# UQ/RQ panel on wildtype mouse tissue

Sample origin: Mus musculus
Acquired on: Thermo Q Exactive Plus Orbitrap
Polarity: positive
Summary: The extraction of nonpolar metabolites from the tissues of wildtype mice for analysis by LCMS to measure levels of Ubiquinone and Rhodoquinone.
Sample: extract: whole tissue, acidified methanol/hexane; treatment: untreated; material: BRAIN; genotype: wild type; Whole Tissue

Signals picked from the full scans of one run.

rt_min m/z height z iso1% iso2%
9.72 900.968 7.4e4 1 76 -
9.72 933.954 6.4e4 - - -
9.72 890.971 6.0e4 - - -
9.72 943.448 7.9e4 - - -
9.72 921.504 6.7e4 - - -
9.72 909.942 6.5e4 - - -
9.72 926.953 5.3e4 - - -
9.72 905.961 5.3e4 - - -
9.72 738.509 4.3e4 - - -
9.72 759.043 2.9e4 - - -
9.73 907.956 8.3e4 - - -
9.73 835.964 8.0e4 - - -
9.73 979.412 7.2e4 - - -
9.73 796.023 7.1e4 - - -
9.73 974.410 6.8e4 1 71 -
9.73 982.386 6.5e4 - - -
9.73 761.039 6.5e4 1 58 -
9.73 724.526 6.1e4 - - -
9.73 942.433 6.0e4 - - -
9.73 977.435 5.1e4 - - -
9.73 935.948 5.0e4 - - -
9.73 650.430 3.8e4 - - -
9.73 640.577 3.0e4 - - -
9.73 758.033 2.9e4 - - -
9.73 953.432 8.7e4 - - -
9.73 833.459 7.4e4 - - -
9.73 967.447 6.5e4 - - -
9.73 906.953 6.4e4 - - -
9.73 995.415 5.6e4 - - -
9.73 993.403 4.7e4 - - -
9.73 631.775 3.8e4 - - -
9.73 657.573 3.2e4 - - -
9.73 818.001 7.6e4 - - -
9.73 796.031 6.9e4 - - -
9.73 928.957 5.8e4 - - -
9.73 769.028 5.6e4 - - -
9.73 860.977 7.6e4 - - -
9.73 914.949 7.3e4 - - -
9.73 912.953 7.0e4 - - -
9.73 922.433 6.2e4 - - -
